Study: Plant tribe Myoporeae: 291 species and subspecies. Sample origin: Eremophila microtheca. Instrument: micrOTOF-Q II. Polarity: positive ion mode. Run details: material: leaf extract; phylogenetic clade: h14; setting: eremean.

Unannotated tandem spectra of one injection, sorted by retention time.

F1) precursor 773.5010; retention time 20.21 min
{"peak_mz": [611.466, 335.257, 612.473, 259.204, 335.318, 737.477, 755.521, 184.068, 231.204, 333.249], "intensity": [100, 40, 29, 26, 16, 11, 11, 10, 10, 9]}

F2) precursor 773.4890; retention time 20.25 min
{"peak_mz": [611.468, 612.474, 259.208, 335.255, 333.238, 184.079, 336.256, 241.192, 754.537, 593.451], "intensity": [100, 39, 30, 26, 12, 11, 8, 7, 7, 7]}

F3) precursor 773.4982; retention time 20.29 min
{"peak_mz": [611.466, 335.251, 612.486, 259.202, 333.238, 613.463, 357.276, 109.101, 528.407, 333.307], "intensity": [100, 34, 33, 20, 17, 12, 7, 7, 7, 7]}

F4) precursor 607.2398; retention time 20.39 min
{"peak_mz": [547.221, 275.201, 350.213, 93.072, 506.748], "intensity": [100, 89, 86, 83, 78]}

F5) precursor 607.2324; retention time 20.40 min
{"peak_mz": [547.211, 581.779, 509.409, 576.243, 558.899], "intensity": [100, 85, 72, 69, 65]}

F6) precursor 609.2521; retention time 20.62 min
{"peak_mz": [591.260, 531.243, 592.292, 559.230, 592.251], "intensity": [100, 60, 46, 26, 25]}

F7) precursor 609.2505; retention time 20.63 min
{"peak_mz": [591.251, 592.250, 592.337, 592.438], "intensity": [100, 38, 19, 18]}

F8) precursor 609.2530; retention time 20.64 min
{"peak_mz": [591.254, 592.264, 591.636, 531.244], "intensity": [100, 33, 10, 10]}

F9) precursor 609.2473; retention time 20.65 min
{"peak_mz": [591.258, 592.255], "intensity": [100, 61]}

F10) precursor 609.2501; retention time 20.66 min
{"peak_mz": [591.263, 592.257, 593.257, 559.280], "intensity": [100, 35, 16, 13]}

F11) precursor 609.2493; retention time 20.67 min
{"peak_mz": [591.261, 592.257, 559.233, 591.411, 593.272], "intensity": [100, 35, 14, 13, 13]}

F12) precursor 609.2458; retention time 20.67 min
{"peak_mz": [591.260, 592.262, 532.239, 559.237, 607.241, 582.645, 561.297, 593.266, 596.782], "intensity": [100, 49, 21, 18, 16, 14, 13, 12, 12]}

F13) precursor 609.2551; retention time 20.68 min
{"peak_mz": [591.243, 592.263, 531.296, 548.097, 406.314, 494.241, 369.719], "intensity": [100, 34, 17, 11, 10, 10, 10]}

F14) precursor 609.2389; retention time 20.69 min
{"peak_mz": [591.258, 592.276, 591.338, 531.252, 489.254, 302.106, 607.372, 95.084, 550.299], "intensity": [100, 27, 22, 18, 14, 13, 13, 13, 12]}

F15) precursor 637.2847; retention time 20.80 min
{"peak_mz": [581.237, 582.246, 393.081, 525.173, 526.158, 525.227, 583.240, 439.161, 269.111], "intensity": [100, 20, 15, 9, 8, 8, 7, 6, 6]}

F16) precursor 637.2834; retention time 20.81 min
{"peak_mz": [581.241, 582.242, 525.180, 581.394, 270.148, 581.465, 583.289], "intensity": [100, 31, 11, 8, 5, 5, 4]}

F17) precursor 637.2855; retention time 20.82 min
{"peak_mz": [581.241, 582.240, 525.159, 525.221, 583.228, 137.096, 393.103, 337.097, 469.104], "intensity": [100, 43, 14, 10, 7, 6, 6, 6, 6]}

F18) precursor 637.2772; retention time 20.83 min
{"peak_mz": [581.235, 582.240, 337.037, 525.164, 583.240, 285.156, 393.081, 207.061, 584.309], "intensity": [100, 34, 14, 12, 10, 7, 7, 6, 6]}

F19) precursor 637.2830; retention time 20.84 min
{"peak_mz": [581.240, 582.242, 525.180, 393.092, 161.133, 337.021], "intensity": [100, 29, 12, 10, 5, 5]}

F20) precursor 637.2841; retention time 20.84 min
{"peak_mz": [581.244, 582.254, 525.167, 525.226, 393.080, 151.032], "intensity": [100, 34, 13, 9, 6, 6]}

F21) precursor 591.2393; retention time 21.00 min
{"peak_mz": [589.334, 275.181, 319.169, 589.237], "intensity": [100, 49, 49, 48]}

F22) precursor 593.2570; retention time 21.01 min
{"peak_mz": [591.256], "intensity": [100]}

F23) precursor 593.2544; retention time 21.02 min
{"peak_mz": [591.260, 533.244], "intensity": [100, 15]}

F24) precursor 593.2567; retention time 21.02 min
{"peak_mz": [591.252, 591.349, 533.251, 575.235, 402.022], "intensity": [100, 33, 23, 22, 18]}

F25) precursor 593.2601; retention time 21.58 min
{"peak_mz": [533.241], "intensity": [100]}

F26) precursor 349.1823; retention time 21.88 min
{"peak_mz": [189.053, 207.064, 219.067, 313.182, 201.053, 229.093, 257.116, 231.101, 190.057, 69.071], "intensity": [100, 90, 29, 24, 19, 18, 17, 14, 14, 12]}

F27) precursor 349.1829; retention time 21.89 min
{"peak_mz": [189.054, 207.064, 219.064, 201.058, 231.099, 203.070, 313.177, 229.087, 190.056, 331.182], "intensity": [100, 79, 21, 20, 19, 17, 16, 15, 15, 15]}

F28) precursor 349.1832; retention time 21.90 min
{"peak_mz": [189.054, 207.064, 313.177, 219.064, 229.085, 201.054, 231.098, 69.070, 208.072, 257.118], "intensity": [100, 93, 24, 19, 19, 19, 15, 15, 13, 12]}

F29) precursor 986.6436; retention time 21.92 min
{"peak_mz": [349.201, 331.192, 207.065, 137.134, 350.201, 332.195, 249.108, 333.195, 331.299, 138.138], "intensity": [100, 78, 31, 29, 22, 18, 7, 7, 5, 5]}

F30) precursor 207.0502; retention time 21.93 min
{"peak_mz": [189.054, 105.070, 161.057, 133.064, 93.068, 79.053, 115.054, 134.066, 190.057, 91.054], "intensity": [100, 95, 70, 68, 19, 17, 15, 10, 10, 10]}

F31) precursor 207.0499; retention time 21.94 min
{"peak_mz": [189.054, 105.071, 161.060, 133.065, 190.057, 115.053, 79.054, 103.050, 93.068, 143.051], "intensity": [100, 50, 49, 39, 21, 15, 14, 11, 8, 8]}

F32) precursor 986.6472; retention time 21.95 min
{"peak_mz": [349.198, 331.189, 137.132, 207.065, 350.201, 332.195, 350.280, 81.069, 249.115, 219.061], "intensity": [100, 60, 31, 31, 15, 14, 4, 4, 4, 3]}

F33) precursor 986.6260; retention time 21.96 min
{"peak_mz": [349.200, 331.190, 207.065, 137.130, 350.201, 332.194, 249.108, 208.059, 351.210, 237.083], "intensity": [100, 72, 34, 24, 23, 20, 8, 7, 7, 6]}

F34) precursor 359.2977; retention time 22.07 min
{"peak_mz": [71.085, 85.100, 81.070, 95.085, 109.099, 97.101, 111.116, 67.054, 99.114, 83.085], "intensity": [100, 97, 63, 63, 47, 31, 26, 23, 22, 21]}

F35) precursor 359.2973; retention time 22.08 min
{"peak_mz": [71.085, 85.101, 95.085, 81.070, 109.101, 97.100, 83.086, 123.116, 69.069, 111.114], "intensity": [100, 97, 92, 56, 46, 41, 33, 33, 32, 25]}

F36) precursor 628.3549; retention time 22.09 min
{"peak_mz": [315.194, 207.101, 316.197, 109.099, 317.213, 208.113, 231.102, 110.102, 314.200, 135.112], "intensity": [100, 50, 27, 27, 17, 10, 9, 7, 6, 6]}

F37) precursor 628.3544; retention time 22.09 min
{"peak_mz": [315.195, 207.102, 316.199, 317.209, 109.102, 110.109, 314.192, 227.155, 318.207, 231.103], "intensity": [100, 34, 30, 27, 25, 8, 8, 7, 7, 6]}

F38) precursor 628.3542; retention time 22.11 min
{"peak_mz": [315.195, 109.100, 316.196, 207.100, 317.211, 318.206, 314.181, 313.177, 203.074, 287.189], "intensity": [100, 38, 37, 37, 33, 8, 7, 7, 5, 5]}

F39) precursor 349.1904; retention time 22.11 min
{"peak_mz": [189.053, 207.064, 219.065, 313.175, 229.085, 203.069, 231.101, 257.117, 201.060, 69.069], "intensity": [100, 94, 27, 26, 24, 19, 19, 15, 14, 14]}

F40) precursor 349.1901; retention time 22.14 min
{"peak_mz": [207.065, 189.052, 229.082, 201.055, 313.179, 231.103, 190.053, 219.069, 69.069, 231.132], "intensity": [100, 97, 24, 24, 21, 17, 17, 17, 15, 13]}

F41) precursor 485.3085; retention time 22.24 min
{"peak_mz": [207.064, 137.132, 81.069, 331.183, 208.068, 275.131, 313.179, 219.071, 247.098, 138.138], "intensity": [100, 82, 73, 42, 16, 16, 15, 15, 11, 9]}

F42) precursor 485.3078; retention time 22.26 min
{"peak_mz": [137.132, 207.064, 81.070, 331.188, 221.082, 247.091, 313.176, 189.057, 208.066, 349.199], "intensity": [100, 99, 65, 34, 21, 14, 13, 13, 13, 11]}

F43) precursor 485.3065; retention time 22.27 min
{"peak_mz": [207.066, 137.132, 81.069, 331.190, 313.177, 221.085, 189.057, 247.098, 332.186, 219.072], "intensity": [100, 87, 67, 33, 18, 13, 13, 11, 11, 9]}

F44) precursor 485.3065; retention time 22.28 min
{"peak_mz": [207.064, 137.132, 81.069, 331.188, 221.079, 313.178, 208.066, 275.126, 138.134, 189.056], "intensity": [100, 87, 64, 29, 19, 17, 11, 10, 10, 9]}

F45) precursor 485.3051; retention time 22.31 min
{"peak_mz": [207.065, 137.132, 81.070, 331.190, 219.065, 221.082, 313.179, 247.092, 189.053, 208.069], "intensity": [100, 99, 66, 37, 16, 14, 13, 13, 12, 11]}

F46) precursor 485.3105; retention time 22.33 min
{"peak_mz": [207.064, 137.132, 81.070, 331.189, 208.068, 313.180, 221.082, 189.056, 219.065, 235.097], "intensity": [100, 87, 65, 52, 18, 17, 14, 10, 10, 9]}

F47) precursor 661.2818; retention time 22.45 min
{"peak_mz": [575.258, 515.240, 260.140, 576.272, 577.283, 213.115], "intensity": [100, 58, 48, 48, 45, 43]}

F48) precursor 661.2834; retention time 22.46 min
{"peak_mz": [575.258, 576.260, 515.236, 459.212, 315.182, 277.201, 543.230], "intensity": [100, 45, 29, 27, 25, 23, 22]}

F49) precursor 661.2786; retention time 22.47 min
{"peak_mz": [575.275, 576.254, 609.450, 547.257, 515.267, 487.238, 439.140], "intensity": [100, 63, 37, 30, 30, 29, 29]}

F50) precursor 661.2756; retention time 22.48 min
{"peak_mz": [575.255, 576.283, 351.250, 357.170, 515.305, 135.128], "intensity": [100, 87, 46, 41, 41, 39]}

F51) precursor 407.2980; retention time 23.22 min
{"peak_mz": [179.106, 135.119, 161.095, 107.085, 133.098, 180.106, 197.112, 162.099, 123.061, 121.067], "intensity": [100, 25, 19, 14, 13, 12, 8, 6, 6, 5]}

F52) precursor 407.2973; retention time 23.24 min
{"peak_mz": [179.106, 161.096, 133.100, 107.084, 135.113, 229.219, 180.106, 134.106, 93.070, 95.053], "intensity": [100, 36, 28, 25, 16, 8, 8, 8, 7, 7]}

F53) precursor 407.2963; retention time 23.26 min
{"peak_mz": [179.106, 133.104, 135.114, 161.098, 107.087, 180.111, 105.070, 179.186, 121.064, 109.101], "intensity": [100, 21, 14, 11, 11, 7, 6, 6, 6, 5]}

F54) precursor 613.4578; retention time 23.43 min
{"peak_mz": [261.221, 335.254, 595.466, 333.234, 109.100, 259.207, 337.271, 375.310, 123.114, 261.265], "intensity": [100, 96, 87, 79, 72, 58, 55, 53, 45, 40]}

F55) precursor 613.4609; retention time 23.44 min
{"peak_mz": [335.258, 595.474, 259.213, 333.236, 337.271, 321.243, 95.084, 109.101, 503.363, 161.127], "intensity": [100, 95, 76, 64, 64, 63, 55, 52, 49, 45]}

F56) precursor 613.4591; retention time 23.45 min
{"peak_mz": [335.255, 337.268, 333.235, 93.069, 595.463, 259.212, 81.068, 109.100, 261.216, 596.479], "intensity": [100, 42, 41, 35, 35, 32, 28, 28, 28, 26]}

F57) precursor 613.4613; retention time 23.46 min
{"peak_mz": [261.217, 595.478, 335.260, 259.209, 81.068, 337.272, 337.322, 109.099, 336.263, 333.241], "intensity": [100, 98, 96, 78, 63, 52, 47, 47, 43, 41]}

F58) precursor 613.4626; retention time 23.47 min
{"peak_mz": [335.254, 595.470, 261.222, 336.269, 123.115, 337.279, 333.249, 259.201, 121.102, 109.100], "intensity": [100, 71, 68, 36, 35, 35, 33, 31, 31, 28]}

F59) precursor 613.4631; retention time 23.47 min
{"peak_mz": [335.262, 337.273, 261.213, 95.084, 81.071, 333.242, 259.201, 595.476, 137.126, 596.478], "intensity": [100, 70, 54, 45, 44, 38, 37, 32, 31, 29]}

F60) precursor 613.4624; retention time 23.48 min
{"peak_mz": [335.262, 595.467, 337.281, 259.207, 109.109, 227.189, 333.240, 147.114, 279.225, 163.145], "intensity": [100, 94, 59, 53, 49, 42, 41, 39, 38, 36]}
